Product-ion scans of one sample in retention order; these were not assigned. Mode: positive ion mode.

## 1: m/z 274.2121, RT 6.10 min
| m/z | rel. int. |
|---|---|
| 274.213 | 999 |
| 258.184 | 488 |
| 272.200 | 488 |
| 175.065 | 274 |
| 159.067 | 240 |
| 172.078 | 214 |
| 259.193 | 197 |
| 244.167 | 114 |
| 198.094 | 106 |
| 176.064 | 103 |
| 147.057 | 100 |
| 186.076 | 94 |
| 215.085 | 94 |
| 199.073 | 91 |

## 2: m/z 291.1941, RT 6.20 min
| m/z | rel. int. |
|---|---|
| 289.199 | 999 |
| 175.062 | 328 |
| 288.199 | 308 |
| 188.078 | 136 |
| 184.078 | 105 |
| 214.124 | 96 |
| 159.065 | 93 |
| 176.073 | 90 |
| 172.075 | 87 |
| 240.133 | 87 |
| 202.107 | 78 |
| 146.069 | 70 |
| 148.071 | 70 |
| 204.096 | 67 |

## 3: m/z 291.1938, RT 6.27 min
| m/z | rel. int. |
|---|---|
| 289.201 | 999 |
| 176.066 | 258 |
| 288.196 | 242 |
| 175.064 | 167 |
| 189.075 | 131 |
| 147.067 | 129 |
| 198.094 | 72 |
| 242.215 | 72 |
| 172.070 | 61 |
| 185.074 | 61 |
| 259.188 | 61 |
| 182.060 | 56 |
| 234.139 | 56 |
| 273.205 | 54 |

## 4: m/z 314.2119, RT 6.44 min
| m/z | rel. int. |
|---|---|
| 175.063 | 999 |
| 146.061 | 496 |
| 174.052 | 382 |
| 176.069 | 374 |
| 312.367 | 366 |
| 159.063 | 317 |
| 198.089 | 317 |
| 57.992 | 309 |
| 153.061 | 309 |
| 196.072 | 309 |
| 188.072 | 301 |
| 158.053 | 284 |
| 157.109 | 276 |
| 312.197 | 252 |

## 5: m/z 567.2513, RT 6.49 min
| m/z | rel. int. |
|---|---|
| 294.061 | 999 |
| 295.071 | 228 |
| 567.252 | 152 |
| 286.225 | 105 |
| 408.338 | 80 |
| 135.120 | 73 |
| 296.070 | 73 |
| 272.152 | 69 |
| 266.067 | 64 |
| 368.357 | 54 |
| 247.253 | 53 |
| 296.216 | 53 |
| 287.192 | 51 |
| 294.182 | 51 |

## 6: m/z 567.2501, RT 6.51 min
| m/z | rel. int. |
|---|---|
| 294.061 | 999 |
| 567.251 | 394 |
| 295.067 | 178 |
| 286.185 | 165 |
| 266.063 | 80 |
| 401.067 | 47 |
| 175.059 | 45 |
| 255.068 | 40 |
| 267.069 | 40 |
| 305.258 | 40 |
| 268.160 | 37 |
| 287.170 | 36 |
| 381.077 | 36 |
| 183.050 | 34 |

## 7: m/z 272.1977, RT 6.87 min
| m/z | rel. int. |
|---|---|
| 272.200 | 999 |
| 159.071 | 838 |
| 270.187 | 767 |
| 184.072 | 263 |
| 93.050 | 173 |
| 172.078 | 126 |
| 186.061 | 122 |
| 147.072 | 106 |
| 168.080 | 106 |
| 175.059 | 106 |
| 185.079 | 102 |
| 160.071 | 98 |
| 199.091 | 98 |
| 173.078 | 94 |

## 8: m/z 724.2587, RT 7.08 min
| m/z | rel. int. |
|---|---|
| 685.441 | 999 |
| 683.239 | 604 |
| 686.441 | 283 |
| 684.241 | 219 |
| 685.236 | 209 |
| 667.199 | 87 |
| 669.203 | 71 |
| 333.042 | 51 |
| 399.075 | 47 |
| 686.239 | 45 |
| 721.343 | 36 |
| 415.107 | 31 |
| 627.177 | 31 |
| 359.047 | 30 |

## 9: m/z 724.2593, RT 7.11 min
| m/z | rel. int. |
|---|---|
| 685.439 | 999 |
| 683.237 | 473 |
| 686.442 | 252 |
| 685.237 | 166 |
| 684.242 | 140 |
| 667.204 | 55 |
| 668.217 | 34 |

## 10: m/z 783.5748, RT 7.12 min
| m/z | rel. int. |
|---|---|
| 122.098 | 999 |
| 413.269 | 197 |
| 393.290 | 130 |
| 123.097 | 105 |
| 394.286 | 97 |
| 551.323 | 85 |
| 563.054 | 80 |
| 396.005 | 77 |
| 526.433 | 77 |
| 414.269 | 75 |
| 469.283 | 72 |
| 146.980 | 70 |
| 195.030 | 70 |
| 286.178 | 67 |

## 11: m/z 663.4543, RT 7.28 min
| m/z | rel. int. |
|---|---|
| 495.265 | 999 |
| 551.328 | 850 |
| 439.205 | 659 |
| 383.138 | 519 |
| 496.268 | 378 |
| 607.393 | 313 |
| 552.327 | 202 |
| 440.202 | 151 |
| 327.077 | 131 |
| 608.395 | 95 |
| 497.268 | 70 |
| 553.335 | 65 |
| 307.106 | 61 |
| 251.049 | 59 |

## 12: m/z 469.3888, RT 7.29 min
| m/z | rel. int. |
|---|---|
| 469.387 | 999 |
| 311.285 | 119 |
| 369.349 | 96 |
| 102.089 | 73 |
| 328.319 | 61 |
| 368.350 | 33 |

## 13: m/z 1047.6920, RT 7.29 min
| m/z | rel. int. |
|---|---|
| 385.247 | 999 |
| 386.249 | 251 |
| 387.241 | 110 |
| 381.330 | 75 |
| 537.392 | 56 |

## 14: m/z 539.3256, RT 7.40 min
| m/z | rel. int. |
|---|---|
| 497.279 | 999 |
| 498.286 | 223 |
| 441.215 | 176 |
| 537.380 | 152 |
| 260.163 | 58 |
| 286.182 | 55 |
| 442.230 | 55 |
| 493.203 | 47 |
| 168.079 | 44 |
| 288.214 | 44 |
| 537.240 | 40 |
| 251.063 | 38 |
| 386.183 | 38 |
| 387.324 | 37 |

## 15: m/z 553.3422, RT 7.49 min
| m/z | rel. int. |
|---|---|
| 497.281 | 999 |
| 550.627 | 743 |
| 551.634 | 415 |
| 498.278 | 266 |
| 298.351 | 175 |
| 441.211 | 114 |
| 260.163 | 109 |
| 261.172 | 98 |
| 299.355 | 70 |
| 159.072 | 61 |
| 286.186 | 58 |
| 175.067 | 56 |
| 314.225 | 53 |
| 443.238 | 51 |

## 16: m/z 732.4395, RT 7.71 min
| m/z | rel. int. |
|---|---|
| 732.438 | 999 |
| 526.269 | 314 |
| 527.272 | 116 |
| 403.201 | 97 |
| 676.367 | 97 |
| 470.201 | 86 |
| 426.183 | 85 |
| 258.148 | 76 |
| 260.164 | 59 |
| 184.077 | 53 |
| 240.137 | 48 |
| 288.188 | 42 |
| 338.102 | 41 |
| 508.259 | 40 |

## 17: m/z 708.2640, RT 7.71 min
| m/z | rel. int. |
|---|---|
| 667.236 | 999 |
| 669.229 | 516 |
| 668.239 | 398 |
| 651.206 | 215 |
| 670.229 | 97 |
| 671.221 | 84 |
| 315.050 | 63 |
| 333.050 | 61 |
| 433.116 | 60 |
| 317.035 | 60 |
| 415.104 | 59 |
| 653.192 | 59 |
| 299.027 | 55 |
| 383.086 | 53 |

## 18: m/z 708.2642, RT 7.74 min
| m/z | rel. int. |
|---|---|
| 667.235 | 999 |
| 669.232 | 502 |
| 668.240 | 317 |
| 670.237 | 172 |
| 651.206 | 168 |
| 333.058 | 115 |
| 317.039 | 106 |
| 685.246 | 76 |
| 433.114 | 75 |
| 260.164 | 71 |
| 335.057 | 62 |
| 383.079 | 57 |
| 654.190 | 48 |
| 385.076 | 46 |

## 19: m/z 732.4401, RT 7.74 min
| m/z | rel. int. |
|---|---|
| 732.440 | 999 |
| 526.268 | 533 |
| 527.278 | 249 |
| 676.375 | 127 |
| 258.151 | 117 |
| 470.209 | 111 |
| 426.178 | 105 |
| 620.301 | 64 |
| 438.179 | 61 |
| 677.373 | 61 |
| 338.112 | 56 |
| 159.067 | 50 |
| 425.174 | 47 |
| 191.143 | 43 |

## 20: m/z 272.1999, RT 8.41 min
| m/z | rel. int. |
|---|---|
| 272.199 | 999 |
| 270.182 | 499 |
| 184.077 | 299 |
| 159.065 | 182 |
| 172.074 | 160 |
| 160.073 | 117 |
| 146.053 | 115 |
| 185.077 | 74 |
| 170.060 | 65 |
| 215.122 | 61 |
| 175.067 | 57 |
| 202.088 | 53 |
| 198.097 | 45 |
| 176.072 | 41 |

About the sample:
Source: Pseudomonas aeruginosa
MS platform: microTOF LC
Genotype: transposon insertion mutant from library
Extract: ethyl acetate/methanol
Strain: PA14
Title: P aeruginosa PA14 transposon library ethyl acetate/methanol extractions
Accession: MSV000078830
